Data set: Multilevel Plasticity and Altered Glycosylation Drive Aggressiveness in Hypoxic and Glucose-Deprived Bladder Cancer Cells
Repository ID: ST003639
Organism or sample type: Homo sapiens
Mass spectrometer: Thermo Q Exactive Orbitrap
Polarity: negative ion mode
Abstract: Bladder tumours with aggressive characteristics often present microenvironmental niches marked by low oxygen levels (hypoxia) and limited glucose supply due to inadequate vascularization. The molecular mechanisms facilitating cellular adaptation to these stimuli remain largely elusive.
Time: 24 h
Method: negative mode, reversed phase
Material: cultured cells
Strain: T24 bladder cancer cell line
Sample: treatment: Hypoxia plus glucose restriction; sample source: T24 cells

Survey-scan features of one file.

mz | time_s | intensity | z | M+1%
178.920 | 471 | 4.9e4 | - | -
127.039 | 471 | 4.7e4 | - | -
158.846 | 472 | 4.6e5 | - | -
714.511 | 472 | 1.3e5 | - | -
832.604 | 472 | 4.2e4 | - | -
169.874 | 474 | 1.9e5 | - | -
255.197 | 474 | 8.4e4 | - | -
257.213 | 474 | 7.0e4 | - | -
387.878 | 474 | 5.4e4 | - | -
167.937 | 474 | 4.8e4 | - | -
112.981 | 474 | 4.1e4 | - | -
178.815 | 474 | 4.1e4 | - | -
162.832 | 475 | 4.6e4 | - | -
700.531 | 475 | 4.5e4 | - | -
215.869 | 475 | 3.8e4 | - | -
583.339 | 476 | 1.7e5 | - | -
173.957 | 476 | 4.6e4 | - | -
173.831 | 476 | 4.0e4 | - | -
556.320 | 478 | 1.4e5 | - | -
200.905 | 478 | 6.1e4 | - | -
696.307 | 478 | 5.0e4 | - | -
157.863 | 478 | 4.7e4 | - | -
295.229 | 479 | 1.6e5 | - | -
273.067 | 479 | 5.4e4 | - | -
886.557 | 479 | 4.0e4 | - | -
138.929 | 479 | 3.9e4 | - | -
451.153 | 480 | 2.8e5 | - | -
716.526 | 480 | 7.6e4 | - | -
280.906 | 480 | 5.3e4 | - | -
112.953 | 480 | 4.5e4 | - | -
327.922 | 480 | 3.9e4 | - | -
478.332 | 482 | 3.0e5 | 1 | 28
154.898 | 482 | 1.4e5 | - | -
338.896 | 482 | 1.1e5 | - | -
209.834 | 482 | 5.0e4 | - | -
832.603 | 483 | 5.7e4 | - | -
173.885 | 483 | 5.3e4 | - | -
221.082 | 483 | 5.3e4 | - | -
162.846 | 483 | 4.4e4 | - | -
274.910 | 483 | 4.2e4 | - | -
269.213 | 484 | 4.8e5 | 1 | 15
182.985 | 484 | 2.2e5 | - | -
221.155 | 484 | 1.6e5 | - | -
243.161 | 484 | 1.6e5 | - | -
125.883 | 484 | 1.4e5 | - | -
752.538 | 484 | 4.4e4 | - | -
438.301 | 485 | 3.6e5 | - | -
315.114 | 485 | 1.8e5 | - | -
185.155 | 485 | 1.6e5 | - | -
608.254 | 485 | 1.3e5 | - | -
546.284 | 485 | 9.1e4 | - | -
764.526 | 485 | 4.8e4 | - | -
310.903 | 485 | 4.3e4 | - | -
172.142 | 487 | 5.3e4 | - | -
319.229 | 488 | 1.1e5 | - | -
566.243 | 488 | 9.8e4 | - | -
788.548 | 488 | 7.7e4 | - | -
256.237 | 488 | 4.1e4 | - | -
243.197 | 489 | 1.2e5 | - | -
171.066 | 489 | 5.8e4 | - | -
583.339 | 491 | 3.5e5 | 1 | 33
556.320 | 491 | 3.2e5 | 1 | 28
749.582 | 491 | 1.9e5 | - | -
634.336 | 491 | 1.2e5 | - | -
696.307 | 491 | 1.1e5 | - | -
343.229 | 491 | 7.1e4 | - | -
146.024 | 491 | 4.8e4 | - | -
164.071 | 491 | 4.2e4 | - | -
526.354 | 492 | 2.2e5 | - | -
722.514 | 492 | 9.7e4 | 1 | 56
287.082 | 492 | 4.2e4 | - | -
161.842 | 493 | 2.9e5 | - | -
176.843 | 493 | 9.3e4 | - | -
182.981 | 493 | 9.3e4 | - | -
171.888 | 493 | 7.1e4 | - | -
257.213 | 493 | 4.7e4 | - | -
146.918 | 493 | 4.0e4 | - | -
112.953 | 495 | 4.8e4 | - | -
276.925 | 495 | 4.6e4 | - | -
226.910 | 495 | 4.2e4 | - | -
528.311 | 496 | 1.9e5 | - | -
259.817 | 496 | 1.1e5 | - | -
354.898 | 496 | 4.0e4 | - | -
90.027 | 496 | 4.0e4 | - | -
129.975 | 497 | 3.8e5 | - | -
182.922 | 497 | 8.8e4 | - | -
182.996 | 497 | 8.7e4 | - | -
127.880 | 497 | 8.5e4 | - | -
541.328 | 497 | 8.2e4 | - | -
183.055 | 497 | 6.1e4 | - | -
177.844 | 497 | 4.5e4 | - | -
222.899 | 497 | 4.2e4 | - | -
179.842 | 497 | 4.1e4 | - | -
295.131 | 499 | 3.2e5 | - | -
255.823 | 499 | 3.0e5 | - | -
197.808 | 499 | 2.0e5 | - | -
514.309 | 499 | 5.8e4 | - | -
327.922 | 499 | 4.3e4 | - | -
194.957 | 499 | 4.3e4 | - | -
293.177 | 499 | 4.2e4 | - | -
257.820 | 500 | 2.8e5 | - | -
806.586 | 500 | 1.1e5 | - | -
199.805 | 500 | 9.6e4 | - | -
743.546 | 500 | 6.2e4 | - | -
191.843 | 500 | 4.5e4 | - | -
210.992 | 500 | 4.1e4 | - | -
195.811 | 501 | 1.5e5 | - | -
537.369 | 503 | 9.7e4 | - | -
247.171 | 503 | 7.8e4 | - | -
198.908 | 504 | 1.6e5 | - | -
291.161 | 504 | 1.0e5 | - | -
466.296 | 504 | 8.6e4 | - | -
249.187 | 504 | 8.2e4 | - | -
474.965 | 504 | 7.6e4 | - | -
131.036 | 504 | 5.7e4 | - | -
464.317 | 504 | 5.2e4 | - | -
159.845 | 506 | 2.2e5 | - | -
280.984 | 506 | 5.8e4 | - | -
273.067 | 506 | 4.3e4 | - | -
462.301 | 507 | 5.5e5 | 1 | 24
345.245 | 507 | 7.0e4 | - | -
182.962 | 507 | 5.9e4 | - | -
193.959 | 507 | 4.5e4 | - | -
277.145 | 508 | 4.9e5 | - | -
249.154 | 508 | 1.7e5 | - | -
831.599 | 508 | 1.6e5 | - | -
343.171 | 508 | 1.5e5 | - | -
885.553 | 508 | 9.4e4 | - | -
319.192 | 508 | 5.7e4 | - | -
117.019 | 508 | 5.5e4 | - | -
104.953 | 508 | 5.2e4 | - | -
173.926 | 510 | 1.5e5 | - | -
165.894 | 510 | 4.7e4 | - | -
243.956 | 510 | 4.7e4 | - | -
319.229 | 511 | 4.5e4 | - | -
209.871 | 512 | 7.2e4 | - | -
114.001 | 512 | 6.5e4 | - | -
270.216 | 512 | 4.6e4 | - | -
263.877 | 512 | 3.8e4 | - | -
271.229 | 514 | 2.7e5 | - | -
297.244 | 514 | 2.5e5 | 1 | 17
277.182 | 514 | 1.3e5 | - | -
550.354 | 514 | 1.0e5 | - | -
163.897 | 515 | 1.1e5 | - | -
131.035 | 515 | 5.8e4 | - | -
130.050 | 515 | 5.3e4 | - | -
852.580 | 515 | 5.1e4 | - | -
131.988 | 515 | 4.3e4 | - | -
228.990 | 515 | 4.2e4 | - | -
779.563 | 516 | 7.7e4 | - | -
315.041 | 518 | 3.9e4 | - | -
197.963 | 519 | 4.4e5 | - | -
243.197 | 519 | 9.5e4 | - | -
177.903 | 519 | 9.1e4 | - | -
103.972 | 519 | 8.1e4 | - | -
147.962 | 519 | 6.3e4 | - | -
132.991 | 520 | 5.0e5 | - | -
129.991 | 520 | 4.7e5 | - | -
833.522 | 520 | 4.7e4 | - | -
815.557 | 520 | 4.4e4 | - | -
155.071 | 520 | 3.8e4 | - | -
182.980 | 522 | 1.1e5 | - | -
112.981 | 522 | 6.2e4 | - | -
132.995 | 523 | 7.4e4 | - | -
168.030 | 523 | 3.8e4 | - | -
211.947 | 524 | 9.9e4 | - | -
722.502 | 524 | 8.4e4 | 1 | 34
329.129 | 526 | 4.5e5 | 1 | 16
119.946 | 526 | 3.7e5 | - | -
719.538 | 526 | 2.6e5 | 1 | 45
346.119 | 526 | 1.3e5 | - | -
313.152 | 526 | 1.3e5 | - | -
742.542 | 526 | 1.2e5 | - | -
344.105 | 526 | 1.1e5 | - | -
737.541 | 526 | 1.0e5 | 1 | 45
750.583 | 526 | 7.8e4 | - | -
397.117 | 526 | 7.5e4 | - | -
146.971 | 526 | 6.5e4 | - | -
826.564 | 526 | 5.4e4 | - | -
149.009 | 526 | 4.7e4 | - | -
854.595 | 526 | 4.3e4 | - | -
221.082 | 526 | 3.8e4 | - | -
802.564 | 527 | 4.5e5 | - | -
144.923 | 527 | 4.3e5 | - | -
750.531 | 527 | 3.4e5 | 1 | 44
830.595 | 527 | 3.0e5 | - | -
267.159 | 527 | 1.5e5 | - | -
450.300 | 527 | 1.1e5 | - | -
205.160 | 527 | 9.3e4 | - | -
829.583 | 527 | 5.6e4 | - | -
145.923 | 527 | 5.4e4 | - | -
796.550 | 527 | 4.9e4 | - | -
86.285 | 527 | 3.8e4 | - | -
480.311 | 528 | 3.3e5 | - | -
748.516 | 528 | 2.1e5 | 1 | 45
774.532 | 528 | 1.9e5 | - | -
182.981 | 528 | 1.4e5 | - | -
229.998 | 528 | 1.3e5 | - | -
257.213 | 528 | 8.9e4 | - | -
261.187 | 528 | 6.0e4 | - | -
